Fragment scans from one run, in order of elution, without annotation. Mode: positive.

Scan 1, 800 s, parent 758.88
strong (>30%): 298.40 502.66
medium (5-30%): 266.81 282.54 299.47 312.57 358.41 359.34 428.68 429.73 444.56 503.69
weak (<5%): 354.82 414.78

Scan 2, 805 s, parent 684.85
strong (>30%): 428.78
medium (5-30%): 354.76 357.93 358.58 429.78
weak (<5%): 298.58 355.80 359.51 370.81 372.48 444.42 460.46 666.49 684.69

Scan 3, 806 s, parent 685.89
strong (>30%): 428.81 429.76 430.78
medium (5-30%): 354.76 355.78 356.84 358.53 359.51 360.51 460.28
weak (<5%): 386.42 461.34 462.25 667.51

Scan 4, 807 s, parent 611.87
strong (>30%): 354.82 355.77 356.75
medium (5-30%): 284.66 298.56 299.61 370.62 371.64 372.52 386.42 387.48 388.48 577.76 593.62

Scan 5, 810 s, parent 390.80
strong (>30%): 148.87 166.66 278.61
medium (5-30%): 260.40
weak (<5%): 112.50 162.90 165.92 180.63 259.23

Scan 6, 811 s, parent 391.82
strong (>30%): 148.87 166.65 260.32 278.63
medium (5-30%): 112.39
weak (<5%): 149.89 162.76 180.57 257.80 259.39 277.85

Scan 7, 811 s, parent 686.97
strong (>30%): 428.81 429.80 430.79
medium (5-30%): 354.73 355.66 356.83 358.40 359.49 360.44 361.41 431.79 446.66 462.70 668.68

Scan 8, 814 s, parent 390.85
strong (>30%): 148.87 166.63 278.62
medium (5-30%): 112.48 260.27
weak (<5%): 162.80 165.91 180.64

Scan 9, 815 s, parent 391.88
strong (>30%): 148.88 166.63 260.27 278.64
medium (5-30%): 112.56
weak (<5%): 111.59 149.73 163.01 180.55 257.74 258.73 277.81 279.64

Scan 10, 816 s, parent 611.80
strong (>30%): 354.83 355.79
medium (5-30%): 298.44 299.62 356.80 370.66 371.72 372.53 373.53 386.50 387.45 577.81 593.63 610.07

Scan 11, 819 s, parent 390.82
strong (>30%): 148.86 166.62 278.64
medium (5-30%): 162.78 260.27 278.02
weak (<5%): 111.73 112.65 149.56 165.54 180.71 250.90 259.03

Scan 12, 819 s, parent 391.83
strong (>30%): 148.88 166.66 260.34 278.62
medium (5-30%): 259.35
weak (<5%): 111.66 112.57 162.87 165.87 180.74 256.17 258.24 277.41 279.66

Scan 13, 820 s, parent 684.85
strong (>30%): 428.77
medium (5-30%): 354.77 358.53 429.76
weak (<5%): 224.60 298.47 342.44 357.68 359.49 444.56 460.46 666.39 683.18 684.91

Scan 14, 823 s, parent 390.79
strong (>30%): 148.87 166.65 278.63
medium (5-30%): 162.85 260.31
weak (<5%): 112.57 148.03 180.68 258.98 277.11

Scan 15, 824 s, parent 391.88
strong (>30%): 148.88 166.65 260.40 278.64
medium (5-30%): 259.56
weak (<5%): 112.53 148.21 149.93 162.97 165.83 180.46 255.11 258.65 277.87

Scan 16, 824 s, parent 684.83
strong (>30%): 428.75
medium (5-30%): 354.74 358.43 359.57 429.78
weak (<5%): 238.58 284.65 298.30 355.90 356.62 372.51 444.79 460.41 667.01

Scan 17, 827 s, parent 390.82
strong (>30%): 148.88 166.66 278.62
medium (5-30%): 180.65 260.34
weak (<5%): 111.63 112.56 162.91 165.94 258.87

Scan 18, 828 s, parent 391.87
strong (>30%): 148.88 166.67 278.63
medium (5-30%): 259.94 260.57
weak (<5%): 112.44 162.87 165.98 180.65 256.33 276.95 279.52

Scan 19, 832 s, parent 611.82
strong (>30%): 354.77 355.80
medium (5-30%): 285.01 286.65 298.71 356.77 371.77 372.71 373.61 386.38 387.46 577.74 578.90 593.62

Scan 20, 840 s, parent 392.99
strong (>30%): 148.91 166.60 260.47 261.44 278.82 279.69
medium (5-30%): 112.78 149.90 150.95 167.72 180.60 278.20 280.64
weak (<5%): 168.51

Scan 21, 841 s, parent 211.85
strong (>30%): 194.83 211.86
medium (5-30%): 148.87 192.71 194.14
weak (<5%): 114.75 129.63 134.97 152.77 164.64 168.61 179.73 182.74 183.75

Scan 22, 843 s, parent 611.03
strong (>30%): 354.80 355.79
medium (5-30%): 238.57 284.58 285.64 298.56 299.57 370.63 371.69 373.41 386.49 387.41 593.52 610.81

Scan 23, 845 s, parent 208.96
strong (>30%): 208.81
medium (5-30%): 180.74 190.70
weak (<5%): 162.81 166.58 172.80 181.76 189.74 191.79

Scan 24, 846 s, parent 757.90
strong (>30%): 298.51 358.42 428.71 502.68
medium (5-30%): 266.85 282.78 296.44 297.89 312.46 354.81 414.81
weak (<5%): 238.46 340.24 356.31

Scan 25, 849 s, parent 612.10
strong (>30%): 354.72 355.84 356.77 611.76
medium (5-30%): 284.64 285.77 370.64 372.66 385.72 386.69 387.57 388.42 578.75 594.43

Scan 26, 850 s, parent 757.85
strong (>30%): 298.52 428.74 502.59
medium (5-30%): 266.76 282.55 297.27 297.89 312.46 358.31 372.45 386.13 414.81
weak (<5%): 295.03 444.74

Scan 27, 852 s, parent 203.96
strong (>30%): 186.55
medium (5-30%): 168.61 185.64 203.91
weak (<5%): 184.23

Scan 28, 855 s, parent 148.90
strong (>30%): 148.83
weak (<5%): 85.96 104.76 120.52 130.62 131.65 134.85

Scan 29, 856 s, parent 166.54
strong (>30%): 148.62 166.86
medium (5-30%): 83.76 106.74 119.82 120.83 124.59
weak (<5%): 73.75 88.28 138.73 147.42 149.40 150.02 152.52

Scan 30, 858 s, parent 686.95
strong (>30%): 428.77 429.73 430.78
medium (5-30%): 354.81 356.89 357.94 358.69 359.54 360.51 361.46 431.80 448.07 461.76 668.46

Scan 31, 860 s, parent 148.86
strong (>30%): 148.80
weak (<5%): 93.79 98.82 101.91 104.62 106.99 111.95 112.88 120.16 130.82 131.78 132.83

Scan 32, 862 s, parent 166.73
strong (>30%): 148.62 166.85
medium (5-30%): 119.71 120.87 138.80 152.49
weak (<5%): 94.83 104.79 106.87 124.53 137.84 149.61 162.82 165.01

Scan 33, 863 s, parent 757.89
strong (>30%): 298.43 502.73
medium (5-30%): 266.82 312.48 344.28 358.33 414.71 428.72
weak (<5%): 265.06 296.97 354.86 368.33 372.63 444.85

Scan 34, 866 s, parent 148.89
strong (>30%): 148.81
weak (<5%): 68.72 85.63 106.70 120.84 129.05 129.85 130.68 132.90 146.86

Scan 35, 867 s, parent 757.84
strong (>30%): 298.45 428.75 502.70
medium (5-30%): 266.78 282.63 297.71 312.58 354.79 358.46
weak (<5%): 238.67 372.45 414.62 534.33 758.12

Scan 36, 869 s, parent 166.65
strong (>30%): 148.63 166.83
medium (5-30%): 106.66 110.85 119.90 120.89 138.80
weak (<5%): 83.88 110.10 122.98 147.73 149.47 152.51 164.67

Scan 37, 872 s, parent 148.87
strong (>30%): 148.87
medium (5-30%): 131.39
weak (<5%): 85.87 97.88 102.50 104.81 106.73 116.62 120.90 129.76 133.35 134.88

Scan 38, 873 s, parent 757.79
strong (>30%): 298.43 428.73 502.70
medium (5-30%): 282.62 296.81 312.35 354.90 358.38 414.64
weak (<5%): 266.82 284.69 372.51 460.38 534.25

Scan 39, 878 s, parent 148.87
strong (>30%): 148.82
weak (<5%): 86.59 106.69 115.95 116.78 120.71 130.57 131.78 132.87 147.05

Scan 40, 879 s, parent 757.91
strong (>30%): 298.51 502.73
medium (5-30%): 266.76 282.44 297.88 312.47 358.39 414.72 428.72
weak (<5%): 280.83 296.92 344.39 354.52 534.19

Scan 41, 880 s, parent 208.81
strong (>30%): 180.78 208.84
medium (5-30%): 190.62
weak (<5%): 107.16 122.60 146.90 166.70 176.77 180.08 189.92 191.71 194.40 197.03 206.84

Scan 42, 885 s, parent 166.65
strong (>30%): 148.67 166.85
medium (5-30%): 106.66 119.72 120.66 138.73 149.67
weak (<5%): 96.72 104.87 108.70 110.91 124.29 134.76 137.84

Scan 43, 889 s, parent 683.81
strong (>30%): 358.33 428.74
medium (5-30%): 282.47 354.72 386.43 428.10 460.36
weak (<5%): 238.39 254.72 270.81 284.61 298.20 324.95 356.31

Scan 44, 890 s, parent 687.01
strong (>30%): 428.82 429.80 430.80 431.81
medium (5-30%): 354.65 356.81 358.03 359.54 360.48 361.39 446.76 461.45 462.48 686.77

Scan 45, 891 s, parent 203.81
strong (>30%): 186.54
medium (5-30%): 168.69 185.60 203.82
weak (<5%): 167.70 175.44 183.56 184.58 188.34

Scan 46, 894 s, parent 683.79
strong (>30%): 428.74
medium (5-30%): 354.79 358.53 460.16
weak (<5%): 238.67 268.97 284.75 342.09 357.85 386.30 389.01 446.60 592.38 683.70

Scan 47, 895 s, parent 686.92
strong (>30%): 428.74 429.79 430.77
medium (5-30%): 354.78 356.86 358.55 359.50 360.43 431.87 668.70
weak (<5%): 357.80 446.72 460.47 462.50

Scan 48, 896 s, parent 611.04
strong (>30%): 354.80 355.79
medium (5-30%): 284.72 285.62 298.65 299.54 370.70 371.73 386.42 387.45 577.82 592.68 593.70 610.84

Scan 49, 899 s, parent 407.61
strong (>30%): 166.63 194.90 263.77 278.81 292.69 294.47 323.14 365.93 371.66 388.78 389.98 390.71 407.92
medium (5-30%): 304.08

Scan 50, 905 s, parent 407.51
strong (>30%): 278.43 294.47 385.68 389.62 407.34
medium (5-30%): 128.60 131.79 166.70 260.25 276.68 363.04 370.73 388.16 391.05

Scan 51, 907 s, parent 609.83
strong (>30%): 354.76
medium (5-30%): 238.54 284.67 298.64 370.65 372.41 386.33 576.61
weak (<5%): 266.83 268.83 385.58 414.68 592.48 609.77

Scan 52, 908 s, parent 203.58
strong (>30%): 186.56
medium (5-30%): 168.71 184.58 185.65 203.84
weak (<5%): 142.20 167.78 170.59 174.55

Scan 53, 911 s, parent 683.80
strong (>30%): 358.28 428.78
medium (5-30%): 284.59 354.79 372.53
weak (<5%): 224.57 294.48 298.55 342.48 370.46 386.38 459.65 460.39 683.99

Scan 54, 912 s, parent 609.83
strong (>30%): 354.77
medium (5-30%): 238.50 284.64 298.61 370.71 372.03 386.36
weak (<5%): 268.86 297.74 316.21 372.67 576.73 592.55 609.83

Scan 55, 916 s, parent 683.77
strong (>30%): 358.31 428.72
medium (5-30%): 259.92 354.73 356.23 370.70 386.42 427.70 562.73
weak (<5%): 300.44 312.08 341.73 460.68 506.67

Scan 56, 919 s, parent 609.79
strong (>30%): 354.76
medium (5-30%): 238.57 284.65 298.64 370.66 372.35 386.30
weak (<5%): 266.88 268.78 312.68 414.72 488.76 576.71 592.51

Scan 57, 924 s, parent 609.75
strong (>30%): 354.75
medium (5-30%): 238.49 284.66 298.52 370.57 372.39 386.34
weak (<5%): 266.86 268.81 312.60 316.47 414.71 576.63 609.95

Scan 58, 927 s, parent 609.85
strong (>30%): 354.76
medium (5-30%): 284.61 298.54 370.73 372.36 385.81 386.47 576.64 609.78
weak (<5%): 238.51 268.85 282.71 312.57 414.68

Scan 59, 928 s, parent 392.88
strong (>30%): 148.84 149.88 166.66 261.54 278.69 279.66
medium (5-30%): 167.66 168.65 180.71 181.46 256.99 260.01 260.72 280.67

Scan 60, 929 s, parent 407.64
strong (>30%): 137.03 148.86 164.85 166.24 263.86 276.80 278.39 322.44 340.22 350.30 370.79 388.94 390.81 407.42

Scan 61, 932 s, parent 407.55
strong (>30%): 149.03 164.80 166.58 196.70 248.64 278.59 300.55 316.71 389.90
medium (5-30%): 182.65 200.38 279.44 323.86 388.86

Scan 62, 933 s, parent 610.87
strong (>30%): 354.82 355.76 386.50
medium (5-30%): 238.44 284.56 298.51 354.19 370.62 372.01 372.88 387.50 576.65 592.53
weak (<5%): 268.69

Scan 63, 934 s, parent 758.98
strong (>30%): 298.48 428.67 502.67
medium (5-30%): 266.67 282.60 299.58 312.61 354.69 358.39 359.44 429.80 503.69 740.47
weak (<5%): 415.73

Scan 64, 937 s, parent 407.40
strong (>30%): 128.76 277.96 294.14 349.71 388.71 407.16
medium (5-30%): 260.65 278.86 294.83 347.38 374.00 376.30 378.11 389.93

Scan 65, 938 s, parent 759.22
strong (>30%): 298.57 299.59 428.75 502.74 503.74
medium (5-30%): 266.87 297.91 312.50 354.97 358.46 359.46 429.79 740.43 759.04

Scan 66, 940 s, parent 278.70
strong (>30%): 148.98 166.61 204.51 260.46 278.91
medium (5-30%): 159.08 162.74 192.74 218.59 222.77 242.44 245.98 248.77
weak (<5%): 148.20

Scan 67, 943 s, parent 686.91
strong (>30%): 428.86 429.84 430.74
medium (5-30%): 354.83 356.73 357.82 358.52 359.42 360.51 431.77 685.09
weak (<5%): 460.28 668.63 686.88

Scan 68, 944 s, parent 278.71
strong (>30%): 148.93 166.64 204.64 278.91
medium (5-30%): 86.76 162.92 203.86 208.76 209.90 222.75 250.63 260.21 260.87 261.77

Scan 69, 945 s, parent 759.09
strong (>30%): 298.47 299.40 428.79 502.76 503.64
medium (5-30%): 266.92 282.68 297.27 312.48 313.53 358.40 359.43 429.77 740.54

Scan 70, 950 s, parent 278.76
strong (>30%): 148.85 166.63 204.59 278.95
medium (5-30%): 155.58 180.76 193.58 203.90 259.12 260.82 262.21
weak (<5%): 168.02 178.93 242.52

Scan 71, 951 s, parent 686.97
strong (>30%): 428.81 429.83 430.75
medium (5-30%): 285.58 356.85 357.87 358.54 359.52 360.52 361.50 431.78 446.26 461.37 462.26

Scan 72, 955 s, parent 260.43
strong (>30%): 232.81 242.62
medium (5-30%): 135.37 136.01 182.77 196.67 215.41 224.55 241.59 245.51
weak (<5%): 164.64 184.63 231.56 239.56

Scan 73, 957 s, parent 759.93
strong (>30%): 298.58 299.54 428.81 429.78 502.68 503.70 504.74
medium (5-30%): 297.85 300.43 313.65 358.45 359.40 430.84 741.53

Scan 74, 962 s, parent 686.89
strong (>30%): 428.80 429.79 430.76
medium (5-30%): 354.79 355.86 356.81 358.46 359.46 360.49 431.78 462.56
weak (<5%): 446.68 460.67 668.58

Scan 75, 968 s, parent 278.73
strong (>30%): 148.85 166.57 204.51 278.83
medium (5-30%): 168.81 208.59 218.99 232.49 249.82 259.79 260.82 265.84
weak (<5%): 221.99 261.87

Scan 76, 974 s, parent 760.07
strong (>30%): 298.46 299.66 429.80 502.72 503.76
medium (5-30%): 282.63 300.58 312.43 358.41 360.36 428.84 430.83 504.82 741.70

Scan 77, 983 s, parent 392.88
strong (>30%): 148.88 149.91 261.46 278.72 279.70
medium (5-30%): 113.60 166.55 167.69 180.64 259.53 260.48 280.56
weak (<5%): 112.63 374.86

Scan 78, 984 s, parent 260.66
strong (>30%): 260.89
medium (5-30%): 196.74 232.75 241.84 242.69
weak (<5%): 135.75 158.93 168.82 182.69 184.65 212.58 224.79 227.29 250.17

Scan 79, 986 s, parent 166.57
strong (>30%): 119.84 148.76 166.87
medium (5-30%): 74.70 120.86 138.79
weak (<5%): 84.02 85.74 108.70 110.85 121.96 123.12 124.77 149.95

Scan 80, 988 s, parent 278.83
strong (>30%): 148.85 166.58 204.53 278.98
medium (5-30%): 136.54 180.68 190.28 202.46 218.74 220.67 249.52 259.76 260.72 263.12

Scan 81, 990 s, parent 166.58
strong (>30%): 148.76 166.84
medium (5-30%): 83.81 119.86 120.85
weak (<5%): 106.75 110.86 121.99 122.85 138.95 147.98 152.12 164.81

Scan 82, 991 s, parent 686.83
strong (>30%): 428.73 429.82 430.76
medium (5-30%): 356.82 358.36 359.73 360.59 431.76 460.48 461.36 462.42
weak (<5%): 354.93 448.63 668.59

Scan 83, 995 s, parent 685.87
strong (>30%): 428.79 429.80 430.75
medium (5-30%): 354.74 355.81 356.77 358.55 359.51 360.50 373.51 460.42 461.39 462.37
weak (<5%): 445.75

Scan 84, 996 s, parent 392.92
strong (>30%): 148.86 149.87 261.48 278.66 279.64
medium (5-30%): 166.61 167.66 260.45 280.72
weak (<5%): 150.83 164.10 241.23 258.52 259.33

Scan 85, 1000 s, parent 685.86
strong (>30%): 428.84 429.79 430.74
medium (5-30%): 299.64 354.71 355.89 358.56 359.58 360.47 460.04 461.58 462.35
weak (<5%): 298.18 445.72

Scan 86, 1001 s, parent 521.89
strong (>30%): 409.64
medium (5-30%): 239.41 297.45 333.56 351.31 365.32 395.55 408.84
weak (<5%): 299.38 394.79 424.67 434.15 503.31 521.77

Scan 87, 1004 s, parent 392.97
strong (>30%): 148.92 149.91 166.67 167.70 261.40 278.78 279.66
medium (5-30%): 112.60 150.92 168.62 258.28 260.38 280.62
weak (<5%): 164.08

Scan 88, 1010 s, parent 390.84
strong (>30%): 148.88 166.62 278.63
medium (5-30%): 112.53 162.89 259.94 260.54
weak (<5%): 120.80 180.64 257.95 259.05

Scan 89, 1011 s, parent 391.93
strong (>30%): 148.87 166.65 260.34 278.67
medium (5-30%): 112.47
weak (<5%): 149.93 162.81 180.68 258.96 261.25 277.98

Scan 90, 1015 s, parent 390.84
strong (>30%): 148.86 166.68 278.63
medium (5-30%): 180.66 259.86 260.47
weak (<5%): 111.23 112.49 162.87 166.05 259.21 277.94

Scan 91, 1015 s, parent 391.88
strong (>30%): 148.86 166.62 260.37 278.70
medium (5-30%): 112.54 278.01
weak (<5%): 150.01 162.85 165.85 180.63 257.14 257.91 259.22 279.72

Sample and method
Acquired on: LCQ Advantage
Run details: run type: medium control; treatment: taurolithocholic acid (TLCA)
Dataset: Biofilm inhibitor taurolithocholic acid alters colony morphology, specialized metabolism, and virulence of Pseudomonas aeruginosa
Keywords: Bile acids, biofilms, taurolithocholic acid
MassIVE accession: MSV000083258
